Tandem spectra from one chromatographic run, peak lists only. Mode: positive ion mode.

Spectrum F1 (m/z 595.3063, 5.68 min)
above 33% of base peak: 559.282	133.065	395.198	560.288	279.141	409.218. 8-33%: 107.048	263.142	277.126	295.131	123.044	163.076	221.099	187.112	385.178	223.075	234.104	396.207	147.082	261.126	450.254	383.167	149.061	211.080	278.129	436.240	251.142	280.144.

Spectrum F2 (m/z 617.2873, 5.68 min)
above 33% of base peak: 617.287. 8-33%: 227.129	540.005	193.120	207.136	615.270	239.096	302.066	146.080	149.095	265.149	601.366	167.021	167.088	303.190	357.146	361.192	416.995	185.117	455.984	615.343	375.019	504.334	287.955	413.985	528.132	97.102	169.109.

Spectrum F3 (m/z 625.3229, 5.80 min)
above 33% of base peak: 622.028	623.033. 8-33%: 540.004	477.991	393.970. below 8%: 455.992	475.994	325.235	289.947	625.320	329.960	351.960	541.007	558.013	573.269	415.972	413.983	269.940	456.985	193.123	225.928	231.157	395.963	435.976	457.992	227.128	622.314	437.216.

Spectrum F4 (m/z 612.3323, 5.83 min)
above 33% of base peak: 559.281	560.287	187.115	279.137	223.076. 8-33%: 395.201	163.076	409.217	577.299	263.154	295.132	149.059	251.143	385.178	198.066	235.074	277.121	561.290	449.243	107.050	477.209	159.118	450.254	145.099	593.297	296.139	197.081	208.085.

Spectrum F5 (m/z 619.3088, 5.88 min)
above 33% of base peak: 540.005	619.310	477.989	455.988	475.992. 8-33%: 558.015	227.127	413.977	393.971	457.989	331.951	351.963	617.287	415.979	478.995	291.939	288.949	168.116	269.942	352.944	371.977	107.086	617.356	212.916	353.955	268.985	249.109	287.951.

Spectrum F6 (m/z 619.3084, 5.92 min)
above 33% of base peak: 540.008	477.989	619.310	475.991	558.015. 8-33%: 393.970	455.992	351.959	541.003	290.927	331.956	309.949	413.975	499.361	227.129	411.983	248.981	415.972	125.993	414.966	269.939	520.006	333.951	287.946	291.935. below 8%: 250.917	289.939	245.941.

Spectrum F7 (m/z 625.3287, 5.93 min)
above 33% of base peak: 622.030	623.031. 8-33%: 540.004	455.985. below 8%: 558.020	477.994	475.998	227.130	413.977	541.007	361.196	373.974	393.977	269.939	437.238	153.092	415.972	211.097	185.135	291.938	173.127	623.337	351.960	159.115	325.233	247.933	267.943	319.229.

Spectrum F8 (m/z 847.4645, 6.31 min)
above 33% of base peak: 847.466. 8-33%: 283.264	172.103	133.082	815.456. below 8%: 415.240	845.498	228.136	227.122	145.047	577.335	659.362	790.413	116.077	273.187	295.153	297.135	177.111	239.238	402.377	485.651	127.075	243.153	553.260	347.087	367.120	410.809	489.199.

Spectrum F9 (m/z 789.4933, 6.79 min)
above 33% of base peak: 283.263. 8-33%: 133.086	177.114	284.268	787.429	787.463	787.515	377.214	333.182	309.185. below 8%: 221.137	131.073	789.491	89.062	87.044	193.123	325.191	463.251	596.323	283.176	463.532	683.390	134.093	195.100	285.268	124.123	265.164	164.105.

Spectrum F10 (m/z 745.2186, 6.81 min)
above 33% of base peak: 283.263. 8-33%: 284.267	133.087	177.112	89.058. below 8%: 613.348	188.102	333.188	311.294	227.127	377.214	175.092	283.174	457.277	144.078	102.067	285.268	421.243	743.429	443.265	485.307	463.244	500.335	329.227	398.237	537.297	413.259	193.123.

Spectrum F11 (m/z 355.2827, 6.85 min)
above 33% of base peak: 355.281. 8-33%: 121.100	161.136	95.088	289.139. below 8%: 139.113	163.140	217.075	91.051	95.016	145.076	308.318	353.199	193.118.

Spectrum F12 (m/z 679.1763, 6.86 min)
above 33% of base peak: 283.264. 8-33%: 284.267	133.085	177.112. below 8%: 89.059	166.090	188.102	311.295	377.214	435.328	677.415	184.074	677.478	240.238	144.079	221.138	333.188	113.059	175.099	281.245	285.267	529.328	347.169	416.341	210.113	463.252	283.178	161.131.

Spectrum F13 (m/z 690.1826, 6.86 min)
above 33% of base peak: 283.264. 8-33%: 284.268	177.114	133.086	311.295	89.059. below 8%: 377.217	199.092	589.426	471.291	289.156	463.251	87.043	227.129	189.114	166.087	255.231	283.209	551.304	283.176	670.634	256.235	178.120	228.131	419.229	282.253	503.391	179.142.

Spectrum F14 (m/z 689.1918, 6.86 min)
above 33% of base peak: 283.264	133.087. 8-33%: 284.266	177.112	589.419	255.230	311.295. below 8%: 377.212	283.174	89.059	239.238	166.093	265.255	499.324	245.139	95.087	227.129	384.203	481.355	569.305	281.248	415.233	613.329	305.162	421.234	221.137	419.228	463.253.

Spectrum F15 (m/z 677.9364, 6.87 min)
above 33% of base peak: 283.263. 8-33%: 284.267	177.113	133.087	311.294	463.253	421.243. below 8%: 675.402	188.104	377.211	166.090	243.119	327.201	134.090	283.179	287.146	333.192	675.459	159.103	499.316	113.061	457.285	239.235	265.168	285.272	469.303	89.061	137.129.

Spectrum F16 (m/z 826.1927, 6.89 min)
above 33% of base peak: 283.264. 8-33%: 284.267	177.113	89.059	133.087. below 8%: 239.234	823.454	822.531	311.302	333.191	184.073	178.115	277.211	285.273	219.211	327.208	443.267	221.143	232.133	265.164	824.440	367.240	525.281	307.211	551.303	144.076	209.110	243.127.

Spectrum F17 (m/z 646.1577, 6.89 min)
above 33% of base peak: 283.263. 8-33%: 284.269	133.086	311.294	89.059	283.175	177.114. below 8%: 221.140	377.215	312.301	166.090	188.105	121.100	134.095	334.198	333.187	499.323	265.160	507.281	163.117	211.180	223.117	285.266	626.422	131.068	481.261	511.524	187.094.

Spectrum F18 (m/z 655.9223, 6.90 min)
above 33% of base peak: 283.264. 8-33%: 284.269	133.087	177.113	569.305. below 8%: 309.281	637.605	95.083	89.061	311.296	311.259	110.105	221.141	327.199	421.217	502.301	145.102	246.143	613.322	308.179	298.172	375.205	119.083	189.114	525.367	396.399	283.182	485.313.

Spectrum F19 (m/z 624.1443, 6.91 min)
above 33% of base peak: 622.029. 8-33%: 283.264	540.005. below 8%: 477.991	133.085	558.018	311.294	284.266	393.967	455.987	177.112	331.954	89.060	413.976	541.007	475.996	289.943	415.975	269.935	199.095	351.959	288.929	287.947	377.211.

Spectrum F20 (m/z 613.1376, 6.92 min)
above 33% of base peak: 283.263. 8-33%: 133.087	284.267	177.112	311.295	221.139	89.059	312.297	377.214	131.071	144.076. below 8%: 481.265	331.178	525.288	166.089	529.304	333.187	485.304	239.140	283.209	349.182	359.193	419.229	604.338	115.073	463.253	602.857	239.238.

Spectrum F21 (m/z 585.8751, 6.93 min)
above 33% of base peak: 283.263. 8-33%: 284.267	177.113	133.088	221.140. below 8%: 183.108	582.596	311.290	499.319	89.061	178.117	124.084	87.044	102.070	107.083	525.287	419.225	197.087	227.130	253.139	485.293	583.334	140.113	130.115	158.110	289.164	467.333	582.856.

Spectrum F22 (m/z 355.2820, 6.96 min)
above 33% of base peak: 355.280. 8-33%: 338.346. below 8%: 121.104	89.047	184.131	213.074	263.078	135.109.

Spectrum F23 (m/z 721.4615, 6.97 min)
above 33% of base peak: 283.263. 8-33%: 133.085	284.268. below 8%: 283.176	177.113	311.292	333.188	89.060	285.270	184.076	721.456	221.140	327.207	377.218	102.069	683.397	719.480	421.244	422.246.

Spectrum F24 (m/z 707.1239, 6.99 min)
above 33% of base peak: 283.263. 8-33%: 284.266	311.296	133.086. below 8%: 177.113	705.466	705.389	188.104	421.242	655.358	703.417	93.066	144.077	221.139	89.058	95.083	124.076	312.299	704.442	117.091	657.358	283.178	289.163	397.222	455.287	189.113	237.223	227.128.

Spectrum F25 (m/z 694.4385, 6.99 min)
above 33% of base peak: 283.264. 8-33%: 133.087	284.267	311.292	89.058. below 8%: 177.112	221.139	377.212	421.243	95.086	694.429	613.335	81.070	117.090	283.180	285.264	639.352	239.239	178.113	144.078	312.296	327.287	184.071	333.192	227.128	399.235	175.099	397.220.

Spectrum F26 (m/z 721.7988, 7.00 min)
above 33% of base peak: 311.295. 8-33%: 133.086	312.298	177.113	89.059	221.138. below 8%: 283.263	188.104	377.212	283.177	525.288	313.301	613.327	166.090	199.095	102.067	375.199	333.189	155.099	109.101	365.265	287.150	168.109	309.191	657.366	551.296	144.077	365.771.

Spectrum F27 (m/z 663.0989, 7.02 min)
above 33% of base peak: 283.263. 8-33%: 284.265	133.087	177.113. below 8%: 377.214	311.294	89.059	661.429	184.073	333.192	283.175	427.272	661.352	281.249	221.139	175.096	178.113	337.164	499.322	378.212	419.225	465.255	551.306	237.224	593.471	613.325	327.207.

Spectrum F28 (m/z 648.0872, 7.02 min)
above 33% of base peak: 283.264. 8-33%: 284.266	133.087	177.113. below 8%: 221.138	311.297	89.059	595.336	569.312	377.215	327.203	283.172	175.150	109.100	513.333	102.067	188.104	87.043	99.083	441.284	107.086	463.245	645.291	285.272	312.296	333.191.

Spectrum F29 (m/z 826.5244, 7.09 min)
above 33% of base peak: 283.263. 8-33%: 311.293	284.265	133.085	177.112	89.058	131.070	311.264. below 8%: 164.107	121.105	177.087	87.045	683.376	823.554	787.169	811.292	164.089	175.094	421.271	820.541	221.140	281.242	377.240	312.299	411.302	353.273	408.072	467.359.

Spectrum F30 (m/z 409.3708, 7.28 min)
above 33% of base peak: 254.137	89.060	133.087	195.127	151.096	177.112	134.088	91.059	239.087. 8-33%: 125.135	211.151	373.205	123.084	199.150	387.246	140.142	257.045.

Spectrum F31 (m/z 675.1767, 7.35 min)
above 33% of base peak: 311.294. 8-33%: 312.297	133.086	177.113	89.060	377.214. below 8%: 283.177	525.284	673.438	144.077	655.391	655.637	227.125	479.247	361.231	657.345	109.100	419.223	499.328	95.086	239.145	125.096	421.240	177.151	265.162	199.095	378.216	287.143.

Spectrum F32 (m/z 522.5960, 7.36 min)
above 33% of base peak: 522.597. below 8%: 270.318	298.348	177.116	296.333	442.357	466.271	311.297	239.145	377.218	520.365	184.071	208.109	178.165	520.596	145.100	203.024	283.275	109.069	155.144	441.359	121.060	195.118	112.085	221.137	334.151	305.165	313.279.

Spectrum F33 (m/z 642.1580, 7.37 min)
above 33% of base peak: 311.295. 8-33%: 312.298	133.085	177.112	377.207	421.241	221.139. below 8%: 543.351	313.306	309.191	622.619	457.275	525.284	95.086	413.250	569.329	178.117	284.181	305.155	393.210	349.195	419.233	157.102	283.176	465.260	333.192	613.350	313.281.

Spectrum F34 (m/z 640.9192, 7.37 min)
above 33% of base peak: 311.294. 8-33%: 312.299	177.113	133.088	377.216	570.324. below 8%: 333.190	287.148	283.174	97.104	166.093	375.205	134.089	543.348	109.103	243.124	117.091	613.350	309.182	483.329	515.321	551.297	573.347	240.153	611.337	239.140	419.220	457.267.

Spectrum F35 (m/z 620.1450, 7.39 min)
above 33% of base peak: 311.294	540.007. 8-33%: 477.989	312.300	558.014	133.088	393.975	413.980	475.992	455.986	415.971. below 8%: 377.215	375.200	333.188	283.180	351.963	243.124	317.172	177.112	313.298	507.278	513.338	290.930	291.936	89.060	437.243	478.977	212.914.

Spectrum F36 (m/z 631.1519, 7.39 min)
above 33% of base peak: 311.295. 8-33%: 312.294	177.113	629.405	133.086	421.244	144.083	313.302	115.075	333.185	97.100	221.137	92.061	243.117	343.181	313.170. below 8%: 319.218	237.129	122.107	629.450	210.119	283.174	525.292	239.137	301.121	97.067	166.093	173.062.

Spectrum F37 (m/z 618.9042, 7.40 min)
above 33% of base peak: 311.296	540.007	312.299. 8-33%: 133.086	455.989	413.982	477.987	89.060	166.089	177.113	421.241	144.078	331.953	283.182	289.943. below 8%: 317.172	475.993	558.012	319.180	351.955	287.146	616.431	351.008	457.988	313.308	333.188	614.336	178.114.

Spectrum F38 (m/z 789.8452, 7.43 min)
above 33% of base peak: 311.295. 8-33%: 133.086	312.299	177.111. below 8%: 283.258	184.072	787.526	377.212	89.061	199.097	399.236	591.373	513.339	283.183	175.099	313.302	331.171	405.210	719.484	166.092	207.085	569.305	219.125	437.239	463.251	484.348	551.318	277.177.

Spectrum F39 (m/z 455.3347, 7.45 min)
above 33% of base peak: 455.338. below 8%: 163.077	191.067	197.190	453.295	91.057	138.133	105.068	135.121	239.182	121.075	201.125	339.320	387.270	403.341	411.281	412.926	195.969	201.163	225.159	199.143	143.073	452.509.

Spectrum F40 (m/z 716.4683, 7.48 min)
above 33% of base peak: 311.295. 8-33%: 312.297	133.086	177.112	377.215. below 8%: 89.059	283.177	421.240	313.303	333.189	417.220	227.129	327.206	485.316	144.078	265.161	199.095	232.124	309.282	463.252	109.105	515.325	657.364	245.135	283.265	334.188	397.216	87.044.

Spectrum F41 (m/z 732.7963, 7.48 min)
above 33% of base peak: 311.293. 8-33%: 312.299	133.086	177.111	89.060	569.307	327.202. below 8%: 730.450	184.073	657.439	435.225	692.904	283.265	377.217	729.471	165.132	685.415	227.129	144.073	195.104	243.213	287.150	213.115	220.214	265.061	507.368	651.443	723.950.

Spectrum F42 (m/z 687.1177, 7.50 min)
above 33% of base peak: 311.295. 8-33%: 312.297	133.085. below 8%: 177.114	221.135	109.101	377.216	89.062	144.078	199.096	419.223	210.119	283.174	239.152	422.246	333.189	87.045	189.112	313.301	146.092	339.322	574.335	684.448.

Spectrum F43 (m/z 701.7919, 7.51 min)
above 33% of base peak: 311.295. 8-33%: 312.297	133.086	89.058	513.348. below 8%: 177.111	421.232	377.218	232.127	444.367	283.253	207.101	313.308	189.108	495.332	221.139	125.116	146.102	481.267	483.335	606.005	699.444	116.080	144.077	333.193	401.175	675.447	676.400.

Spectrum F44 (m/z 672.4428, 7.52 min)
above 33% of base peak: 311.295. 8-33%: 312.298	133.086	177.113. below 8%: 377.214	283.175	221.149	313.301	90.064	421.239	309.282	311.239	89.061	195.121	149.134	339.328	361.233	525.296	371.238	670.413	117.091	146.100	427.273	515.317	362.242	655.872	157.076	485.303.

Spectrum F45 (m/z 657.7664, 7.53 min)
above 33% of base peak: 311.294. 8-33%: 312.299	133.087. below 8%: 89.061	109.100	613.337	421.240	177.110	377.216	221.138	375.206	199.094	500.337	455.310	569.305	121.102	333.186	399.231	313.298	331.167	265.184	327.197	443.260.

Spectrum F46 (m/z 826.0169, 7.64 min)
above 33% of base peak: 311.295. 8-33%: 826.014	312.297	133.087	177.114	89.061	333.187	283.174	824.032	283.264	421.242	421.200. below 8%: 239.093	421.302	210.116	449.326	439.327	638.401	166.096	188.109	377.212	383.307	453.328	209.100	267.232	139.151	191.107	175.113.

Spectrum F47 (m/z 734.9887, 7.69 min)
above 33% of base peak: 311.295. 8-33%: 312.299	133.087. below 8%: 177.111	283.260	313.301	333.191	144.078	243.123	127.073	188.104	732.479	444.800	731.455	475.306	175.100	221.136	309.194	643.199	679.448	265.162	131.072	89.059	155.104	391.198	267.174	702.892	283.174.

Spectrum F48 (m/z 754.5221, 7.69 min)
above 33% of base peak: 311.295. 8-33%: 133.088	312.297	752.491	177.112	109.104	751.505. below 8%: 283.263	421.243	313.303	447.290	613.339	99.047	283.168	441.321	190.121	178.149	616.957	527.352	719.477	752.433	309.279	339.328	243.122	135.079	179.117	184.074	210.119.

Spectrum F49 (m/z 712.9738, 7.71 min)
above 33% of base peak: 311.295. 8-33%: 312.299	133.086. below 8%: 177.114	89.061	227.128	421.246	283.266	168.109	83.087	711.458	415.228	465.269	595.321	221.142	313.303	131.074	401.227	263.236	563.376	688.390	144.082	321.132	701.400	709.467	523.333	269.143	422.237.

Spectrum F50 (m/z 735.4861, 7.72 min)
above 33% of base peak: 311.295	381.299	377.306	735.483	283.266. 8-33%: 312.297	733.477	378.300	254.143	671.168	447.281	149.131	587.346	273.176	391.214	407.235	545.341	188.106	177.113	287.317	361.249	102.060	232.066	333.183	109.067	265.130	309.225	339.113.

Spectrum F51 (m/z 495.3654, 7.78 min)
above 33% of base peak: 495.362. 8-33%: 270.317	117.092	429.286	242.120	120.087	135.114	181.085	205.084. below 8%: 314.284	381.282	486.358	105.068	184.071	219.063	390.261	475.215	95.084	187.115	219.146	93.071	137.131	163.155	217.142	493.344.

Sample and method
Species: Homo sapiens
MS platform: maXis
Clinical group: transplant recipients, chronic illness
Extract: methanol 100%
Material: hand skin swab
Time: clinic visit
Method: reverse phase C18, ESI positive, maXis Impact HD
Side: Right
Treatment: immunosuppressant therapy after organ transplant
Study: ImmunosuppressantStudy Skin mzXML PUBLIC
